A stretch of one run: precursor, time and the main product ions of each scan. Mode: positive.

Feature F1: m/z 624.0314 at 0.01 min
<masses>475.995 477.988 540.005 558.014 622.029</masses>
<heights>3 4 12 4 100</heights>

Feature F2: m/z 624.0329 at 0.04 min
<masses>393.971 475.993 477.989 540.005 558.014 622.028</masses>
<heights>3 4 5 14 4 100</heights>

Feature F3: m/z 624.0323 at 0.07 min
<masses>477.988 540.005 558.017 622.029</masses>
<heights>4 11 5 100</heights>

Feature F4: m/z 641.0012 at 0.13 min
<masses>161.980 247.986 274.902 288.967 365.395 369.420 408.842 414.950 427.136 436.113 473.398 501.218 518.887 532.489 539.996 541.996 582.003 602.024</masses>
<heights>48 74 52 53 60 62 53 56 55 52 55 51 56 61 100 50 72 98</heights>

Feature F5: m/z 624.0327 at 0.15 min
<masses>477.989 540.004 558.014 622.029</masses>
<heights>4 13 5 100</heights>

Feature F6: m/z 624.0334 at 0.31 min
<masses>393.970 475.992 477.988 540.004 558.014 622.029</masses>
<heights>4 4 6 14 4 100</heights>

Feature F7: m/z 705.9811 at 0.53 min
<masses>135.008 348.841 388.931 425.382 443.828 457.955 472.204 473.818 529.467 581.481 582.027 602.018 615.931 620.707 622.030 644.011 645.001 686.998</masses>
<heights>10 10 10 12 11 14 12 12 12 15 13 16 11 10 44 100 19 13</heights>

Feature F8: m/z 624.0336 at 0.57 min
<masses>393.969 475.993 477.990 540.005 558.015 622.028 624.035</masses>
<heights>4 4 5 14 4 100 3</heights>

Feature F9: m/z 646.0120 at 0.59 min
<masses>227.174 259.849 306.946 320.948 321.201 344.394 345.237 386.141 408.498 431.483 434.884 445.027 456.363 466.929 474.867 537.124 584.181 644.010</masses>
<heights>9 9 9 8 9 10 10 8 10 9 10 9 8 10 8 8 8 100</heights>

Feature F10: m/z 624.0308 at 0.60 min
<masses>393.967 475.992 477.988 540.006 558.016 622.028</masses>
<heights>3 3 5 14 5 100</heights>

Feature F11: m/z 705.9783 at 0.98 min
<masses>185.064 245.988 365.217 381.416 404.994 421.030 421.794 447.546 481.836 495.000 577.888 582.009 602.014 603.029 622.024 644.009 645.013 705.978</masses>
<heights>14 10 15 10 12 10 11 13 11 12 11 16 15 13 17 100 17 30</heights>

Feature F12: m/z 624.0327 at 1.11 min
<masses>477.988 540.004 558.015 622.028</masses>
<heights>5 12 4 100</heights>

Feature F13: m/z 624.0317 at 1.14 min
<masses>475.994 477.986 540.003 558.016 622.029</masses>
<heights>3 5 11 5 100</heights>

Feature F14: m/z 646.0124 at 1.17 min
<masses>267.984 279.229 303.819 310.993 366.938 375.940 379.681 389.269 397.134 399.064 409.041 441.893 457.065 468.423 566.472 619.299 644.007 644.108</masses>
<heights>8 8 9 10 8 11 12 8 9 10 10 8 10 9 13 12 100 17</heights>

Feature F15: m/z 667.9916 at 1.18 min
<masses>324.997 374.860 380.973 408.281 427.861 457.978 469.470 486.866 488.179 488.794 491.354 495.842 505.532 540.002 570.724 605.882 622.027 623.026</masses>
<heights>9 9 9 11 9 9 9 10 9 8 9 9 12 11 8 9 100 32</heights>

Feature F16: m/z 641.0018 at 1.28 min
<masses>144.000 152.055 291.948 308.003 329.093 331.219 390.927 393.968 396.416 426.380 432.964 460.317 473.801 506.190 558.071 582.010 602.021 605.313</masses>
<heights>34 25 27 28 27 26 34 29 26 27 26 30 28 25 26 31 100 28</heights>

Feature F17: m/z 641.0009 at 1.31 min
<masses>242.935 347.915 348.881 351.955 357.943 358.014 360.848 444.318 455.985 489.014 497.505 555.132 561.983 571.446 599.973 602.018 605.499 622.041</masses>
<heights>50 35 35 31 31 41 32 31 32 31 33 47 32 39 48 100 32 52</heights>

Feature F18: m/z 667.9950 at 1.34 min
<masses>246.928 277.039 310.976 331.878 385.231 401.923 423.885 430.838 445.334 455.976 477.986 488.957 540.018 570.662 596.784 621.351 622.028 623.018</masses>
<heights>9 12 10 12 9 9 16 9 10 12 15 10 12 11 10 11 100 11</heights>

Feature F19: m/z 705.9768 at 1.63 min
<masses>105.077 158.965 329.190 363.970 388.084 392.909 410.137 430.822 445.985 486.869 490.772 499.434 520.439 582.015 602.018 644.013 645.008 677.990</masses>
<heights>12 10 10 11 8 9 9 8 9 9 14 9 10 10 18 100 29 9</heights>

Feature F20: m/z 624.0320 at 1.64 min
<masses>393.970 413.976 475.993 477.987 540.005 558.015 622.028 624.032</masses>
<heights>3 3 4 5 12 4 100 3</heights>

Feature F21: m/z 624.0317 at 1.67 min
<masses>393.970 477.989 540.004 558.016 622.029</masses>
<heights>4 6 14 5 100</heights>

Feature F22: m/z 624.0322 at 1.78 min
<masses>477.988 540.004 558.014 622.029</masses>
<heights>4 13 4 100</heights>

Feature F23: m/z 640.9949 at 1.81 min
<masses>199.034 226.961 351.948 373.963 377.446 400.911 403.026 446.868 448.856 456.742 464.353 512.925 520.988 539.998 558.838 564.966 581.997 602.024</masses>
<heights>73 59 59 74 59 61 68 70 58 71 71 71 67 100 62 59 90 94</heights>

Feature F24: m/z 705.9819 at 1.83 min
<masses>275.913 282.936 335.934 364.772 449.325 461.770 502.909 510.889 540.011 555.207 582.016 587.742 590.360 602.016 644.010 644.195 645.015 705.976</masses>
<heights>11 11 16 11 11 12 16 12 14 11 13 12 12 20 100 14 32 21</heights>

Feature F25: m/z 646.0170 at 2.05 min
<masses>265.971 319.047 319.200 327.902 369.917 378.853 387.245 388.904 395.458 413.954 422.882 466.921 475.874 517.954 519.862 541.080 591.695 644.010</masses>
<heights>11 13 10 12 10 11 9 10 9 11 10 13 12 10 12 9 12 100</heights>

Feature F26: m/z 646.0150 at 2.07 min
<masses>237.988 260.974 320.991 340.990 341.243 356.991 428.853 430.855 437.427 440.826 444.944 481.862 517.297 518.941 526.061 534.425 644.009 646.011</masses>
<heights>8 10 10 10 8 8 8 10 8 8 8 7 8 8 7 8 100 9</heights>

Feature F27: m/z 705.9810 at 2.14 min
<masses>270.941 273.035 313.931 399.334 399.740 447.420 451.402 467.360 490.904 499.878 501.379 543.054 602.013 622.210 644.008 644.999 677.988 705.975</masses>
<heights>9 10 10 10 11 10 10 11 10 9 10 9 12 9 100 18 14 16</heights>

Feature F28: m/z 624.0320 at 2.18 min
<masses>393.970 477.989 540.004 558.014 622.029</masses>
<heights>4 5 14 5 100</heights>

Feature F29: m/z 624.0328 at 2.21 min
<masses>393.970 477.987 540.005 558.014 622.029 624.029</masses>
<heights>3 5 12 4 100 3</heights>

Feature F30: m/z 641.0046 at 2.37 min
<masses>199.023 347.901 373.955 390.944 403.449 436.092 445.498 470.135 478.979 486.307 500.386 506.271 516.483 516.677 518.017 523.258 540.006 602.024</masses>
<heights>54 46 70 46 58 58 50 64 53 72 56 46 48 50 46 55 52 100</heights>

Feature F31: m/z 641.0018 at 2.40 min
<masses>214.986 215.138 291.938 348.967 364.935 391.971 393.055 401.082 404.982 419.435 419.488 423.426 452.503 496.928 552.346 582.016 602.027 603.017</masses>
<heights>25 22 28 25 25 23 22 22 23 25 28 26 23 24 23 34 100 40</heights>

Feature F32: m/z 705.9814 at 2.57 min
<masses>131.007 331.020 384.926 450.925 475.214 479.881 500.978 510.952 542.845 558.999 600.432 602.018 613.434 622.036 644.009 645.008 657.987 705.984</masses>
<heights>10 11 10 10 10 11 10 10 10 11 11 15 12 19 100 17 11 24</heights>

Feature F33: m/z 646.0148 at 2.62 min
<masses>191.052 228.999 231.012 235.902 247.936 264.196 319.189 349.194 384.950 386.960 410.387 426.927 454.885 531.250 570.896 585.445 622.065 644.011</masses>
<heights>9 9 9 9 10 14 9 10 10 10 11 10 9 13 10 9 9 100</heights>

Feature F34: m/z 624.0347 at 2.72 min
<masses>477.986 540.005 558.015 622.029</masses>
<heights>5 12 4 100</heights>

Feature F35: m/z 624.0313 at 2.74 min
<masses>393.970 475.994 477.990 540.006 558.015 622.028</masses>
<heights>3 3 4 13 4 100</heights>

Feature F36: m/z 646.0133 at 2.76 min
<masses>245.086 341.233 355.980 398.984 405.250 408.285 462.913 482.833 500.707 503.204 513.443 518.996 532.090 580.843 604.609 622.970 624.983 644.010</masses>
<heights>9 10 11 9 8 12 8 9 9 10 9 13 8 9 8 11 8 100</heights>

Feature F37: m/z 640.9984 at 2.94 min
<masses>144.012 329.931 363.894 377.829 432.882 433.035 453.379 454.083 466.336 481.004 491.950 494.961 501.816 503.105 538.888 597.971 602.022 622.024</masses>
<heights>60 72 58 63 69 60 68 67 66 74 59 59 100 72 65 65 85 59</heights>

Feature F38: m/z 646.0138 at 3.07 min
<masses>214.914 271.993 370.990 374.217 376.434 383.140 420.491 420.920 425.485 433.126 433.980 438.244 448.869 460.540 464.915 477.947 486.803 644.006</masses>
<heights>8 11 9 11 12 9 9 10 11 8 11 11 9 8 9 8 9 100</heights>

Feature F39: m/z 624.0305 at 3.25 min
<masses>455.986 477.988 540.004 558.016 622.029 624.032</masses>
<heights>4 4 12 5 100 3</heights>

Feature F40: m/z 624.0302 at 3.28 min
<masses>393.969 475.993 477.989 540.006 558.015 622.028 624.031</masses>
<heights>4 4 5 15 5 100 3</heights>

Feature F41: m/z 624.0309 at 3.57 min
<masses>393.969 477.986 540.005 558.015 622.028</masses>
<heights>3 5 12 5 100</heights>

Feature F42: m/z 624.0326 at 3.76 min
<masses>475.991 477.990 540.004 558.014 622.029</masses>
<heights>3 5 13 4 100</heights>

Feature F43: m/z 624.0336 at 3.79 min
<masses>393.969 477.989 540.004 558.016 622.028</masses>
<heights>3 5 11 4 100</heights>

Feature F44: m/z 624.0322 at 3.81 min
<masses>475.994 477.989 540.005 558.017 622.029 624.034</masses>
<heights>4 5 13 4 100 3</heights>

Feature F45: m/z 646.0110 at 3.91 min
<masses>192.941 205.062 275.008 319.214 323.216 347.927 380.434 388.896 404.822 413.703 423.488 424.804 424.972 433.010 444.255 474.287 643.937 644.006</masses>
<heights>11 9 11 10 10 10 10 10 10 10 10 10 10 9 12 10 9 100</heights>

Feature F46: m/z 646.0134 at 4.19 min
<masses>226.123 254.955 267.988 276.009 278.950 297.089 308.024 369.975 378.941 382.424 382.860 397.940 428.421 436.038 482.803 500.097 518.144 644.014</masses>
<heights>13 12 15 12 16 13 12 13 12 15 17 11 12 12 12 13 12 100</heights>

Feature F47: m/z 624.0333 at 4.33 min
<masses>475.991 477.987 540.004 558.014 622.028</masses>
<heights>3 4 11 5 100</heights>

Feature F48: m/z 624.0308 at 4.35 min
<masses>477.988 540.005 558.016 622.029</masses>
<heights>5 13 4 100</heights>

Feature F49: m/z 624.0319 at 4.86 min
<masses>393.972 477.988 540.005 558.015 622.029</masses>
<heights>3 4 13 5 100</heights>

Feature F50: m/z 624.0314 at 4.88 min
<masses>393.969 475.991 477.986 540.004 558.016 622.029 624.032</masses>
<heights>3 4 7 16 5 100 3</heights>

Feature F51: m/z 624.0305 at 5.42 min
<masses>477.987 540.005 558.018 622.029</masses>
<heights>5 13 5 100</heights>

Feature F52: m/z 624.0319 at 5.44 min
<masses>393.969 477.988 540.006 558.019 622.029</masses>
<heights>4 6 12 4 100</heights>

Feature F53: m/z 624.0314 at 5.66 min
<masses>393.969 455.985 475.992 477.988 540.004 558.014 622.028 624.032</masses>
<heights>3 3 4 6 14 5 100 4</heights>

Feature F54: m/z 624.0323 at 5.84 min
<masses>455.987 477.987 540.005 558.013 622.029</masses>
<heights>3 6 14 5 100</heights>

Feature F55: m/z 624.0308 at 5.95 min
<masses>393.970 475.993 477.989 540.005 558.015 622.029 624.032</masses>
<heights>3 4 5 15 4 100 3</heights>

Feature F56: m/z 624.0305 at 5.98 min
<masses>393.969 455.985 475.996 477.988 540.004 558.018 622.029</masses>
<heights>4 3 4 6 15 5 100</heights>

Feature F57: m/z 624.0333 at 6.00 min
<masses>393.970 455.987 475.992 477.988 540.005 558.016 622.029</masses>
<heights>4 3 3 6 14 6 100</heights>

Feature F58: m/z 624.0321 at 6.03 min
<masses>393.969 475.992 477.990 540.007 558.016 622.029</masses>
<heights>3 3 5 11 4 100</heights>

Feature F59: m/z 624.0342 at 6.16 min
<masses>455.985 475.992 477.989 540.005 558.015 622.028</masses>
<heights>3 3 6 15 5 100</heights>

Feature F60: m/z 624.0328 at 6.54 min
<masses>413.976 455.985 475.993 477.989 540.006 541.010 558.014 622.029</masses>
<heights>3 3 4 6 15 3 4 100</heights>

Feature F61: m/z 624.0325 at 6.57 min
<masses>331.955 393.970 455.986 477.989 540.004 558.017 622.029 624.034</masses>
<heights>3 3 3 5 12 5 100 3</heights>

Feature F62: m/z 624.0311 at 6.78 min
<masses>393.971 415.970 455.988 477.991 540.006 558.014 622.029 624.034</masses>
<heights>3 3 3 5 14 6 100 4</heights>

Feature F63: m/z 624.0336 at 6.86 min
<masses>393.969 413.972 455.985 475.993 477.987 540.006 558.015 622.029</masses>
<heights>3 3 3 3 6 14 5 100</heights>

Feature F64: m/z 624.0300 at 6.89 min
<masses>393.968 455.987 475.994 477.990 540.005 558.015 622.029 624.032</masses>
<heights>3 3 4 6 13 4 100 3</heights>

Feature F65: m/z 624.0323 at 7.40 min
<masses>393.971 475.992 477.988 540.005 558.019 622.029 624.034</masses>
<heights>3 3 5 14 4 100 3</heights>

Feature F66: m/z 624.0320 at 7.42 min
<masses>477.986 540.005 558.015 622.029 624.034</masses>
<heights>4 15 5 100 3</heights>

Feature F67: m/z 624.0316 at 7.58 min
<masses>393.968 475.995 477.990 540.006 558.016 622.029 624.031</masses>
<heights>3 4 5 13 6 100 3</heights>

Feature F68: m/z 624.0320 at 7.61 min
<masses>475.991 477.988 540.004 558.016 622.029</masses>
<heights>3 5 14 5 100</heights>

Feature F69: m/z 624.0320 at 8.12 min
<masses>455.988 475.992 477.988 540.005 558.016 622.028 624.033</masses>
<heights>3 4 5 14 5 100 4</heights>

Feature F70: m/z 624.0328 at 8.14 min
<masses>393.969 477.989 540.005 558.016 622.028</masses>
<heights>3 4 12 4 100</heights>

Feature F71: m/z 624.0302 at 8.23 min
<masses>475.991 477.987 540.006 558.015 622.029 624.034</masses>
<heights>4 6 15 5 100 3</heights>

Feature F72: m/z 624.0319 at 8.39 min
<masses>393.970 455.986 475.990 477.988 540.005 558.016 622.028</masses>
<heights>3 3 4 5 13 5 100</heights>

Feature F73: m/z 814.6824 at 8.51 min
<masses>120.081 135.084 184.072 191.093 208.001 267.131 445.843 481.129 486.751 498.874 503.267 514.369 557.424 573.566 627.523 629.544 630.561 739.307</masses>
<heights>12 13 100 12 18 11 11 16 13 11 15 11 11 11 15 17 18 11</heights>

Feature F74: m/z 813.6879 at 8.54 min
<masses>184.072 186.072 196.064 202.124 208.000 217.128 255.089 369.180 514.238 529.473 583.509 600.701 627.525 629.540 630.569 631.560 716.769 741.198</masses>
<heights>100 11 10 10 16 11 10 11 11 11 11 11 13 22 15 11 12 10</heights>

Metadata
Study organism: Mus musculus
Acquired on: maXis
Preparation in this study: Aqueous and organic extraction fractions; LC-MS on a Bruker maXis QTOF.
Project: Mouse dataset
Repository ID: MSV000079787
